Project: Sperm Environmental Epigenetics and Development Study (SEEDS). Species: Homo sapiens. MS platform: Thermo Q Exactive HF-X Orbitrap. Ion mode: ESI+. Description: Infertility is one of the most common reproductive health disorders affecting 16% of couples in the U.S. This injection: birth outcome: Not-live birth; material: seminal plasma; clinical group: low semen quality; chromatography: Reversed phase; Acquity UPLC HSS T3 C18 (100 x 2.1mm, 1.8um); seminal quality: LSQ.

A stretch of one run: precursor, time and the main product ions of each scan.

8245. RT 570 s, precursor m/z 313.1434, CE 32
[299.062, 1000]
[91.054, 301]
[295.169, 213]
[281.051, 196]
[149.023, 175]
[283.030, 130]
[277.158, 124]
[253.157, 65]
[265.019, 64]
[297.048, 62]
[173.097, 58]
[187.112, 54]
[147.081, 46]
[302.802, 44]
[266.997, 42]
[211.113, 42]
[229.126, 41]
[271.171, 41]

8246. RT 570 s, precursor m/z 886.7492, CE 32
[146.097, 1000]
[86.096, 652]
[259.182, 617]
[110.071, 562]
[120.080, 521]
[129.103, 493]
[136.076, 363]
[155.118, 294]
[84.081, 259]
[148.835, 253]

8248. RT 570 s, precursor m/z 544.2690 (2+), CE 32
[86.096, 1000]
[827.375, 518]
[233.164, 358]
[201.124, 300]
[334.612, 249]
[541.502, 233]
[782.180, 225]
[160.243, 223]
[451.829, 217]
[811.749, 213]
[958.608, 206]

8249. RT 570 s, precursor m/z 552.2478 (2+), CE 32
[201.122, 1000]
[86.096, 498]
[875.361, 389]
[120.081, 324]
[507.339, 287]
[462.318, 221]
[876.384, 210]
[84.081, 206]
[201.087, 198]
[229.116, 173]
[365.635, 172]
[247.775, 147]

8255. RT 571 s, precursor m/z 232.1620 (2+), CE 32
[173.112, 1000]
[83.086, 743]
[183.913, 702]
[84.080, 635]
[55.055, 550]
[143.070, 470]
[217.953, 402]
[363.225, 402]
[219.028, 381]
[201.044, 358]
[182.118, 348]
[85.029, 287]
[173.050, 276]
[199.943, 254]
[234.150, 252]
[174.130, 194]
[201.923, 191]
[319.236, 188]

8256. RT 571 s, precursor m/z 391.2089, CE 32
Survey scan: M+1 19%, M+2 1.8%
[391.209, 1000]
[373.197, 47]

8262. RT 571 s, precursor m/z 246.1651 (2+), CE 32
[183.912, 1000]
[217.954, 509]
[196.121, 479]
[114.103, 393]
[187.115, 352]
[199.944, 349]
[213.959, 333]
[83.086, 314]
[201.923, 253]
[231.970, 232]
[55.055, 206]
[162.127, 202]
[288.194, 178]
[203.939, 164]
[185.928, 139]
[347.245, 109]
[81.070, 109]
[196.622, 98]

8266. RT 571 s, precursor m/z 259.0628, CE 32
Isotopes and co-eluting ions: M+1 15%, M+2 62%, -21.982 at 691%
[245.046, 1000]
[218.869, 205]
[227.035, 202]
[212.948, 160]
[241.122, 144]
[84.959, 121]
[144.958, 115]
[72.937, 86]
[243.031, 78]
[199.111, 77]
[244.926, 74]
[223.111, 71]
[213.128, 68]
[213.958, 64]
[168.925, 62]
[203.938, 61]
[179.015, 60]
[230.956, 56]

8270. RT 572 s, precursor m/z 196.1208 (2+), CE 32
[149.961, 1000]
[105.935, 729]
[131.950, 381]
[117.935, 330]
[89.940, 215]
[163.977, 148]
[72.937, 124]
[71.929, 110]
[167.972, 92]
[119.951, 82]
[118.943, 80]
[55.935, 65]
[73.945, 53]
[90.948, 51]
[123.946, 47]
[104.964, 46]
[196.121, 41]
[102.948, 40]

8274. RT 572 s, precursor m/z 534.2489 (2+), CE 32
[201.123, 1000]
[86.097, 562]
[120.081, 480]
[132.103, 348]
[229.120, 273]
[156.104, 168]
[84.044, 162]
[583.823, 110]
[416.178, 108]
[201.446, 102]
[152.560, 98]
[164.810, 94]
[87.368, 88]
[89.869, 82]

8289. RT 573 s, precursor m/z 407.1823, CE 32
[389.163, 1000]
[371.153, 396]
[265.075, 209]
[221.047, 158]
[263.098, 124]
[181.017, 108]
[319.160, 107]
[283.084, 103]
[245.086, 100]
[247.062, 94]
[239.057, 91]
[353.141, 89]
[165.022, 85]
[199.027, 82]
[345.136, 82]
[301.150, 75]
[183.033, 70]
[327.124, 62]

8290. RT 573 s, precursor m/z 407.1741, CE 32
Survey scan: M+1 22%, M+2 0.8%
[407.174, 1000]
[389.163, 350]
[371.154, 133]
[265.075, 72]
[221.048, 60]
[181.017, 39]
[263.099, 37]
[319.159, 34]
[301.151, 34]
[165.022, 31]
[239.057, 31]
[245.084, 31]
[353.141, 28]
[247.064, 26]
[327.136, 25]
[183.034, 23]
[283.087, 22]
[199.028, 22]
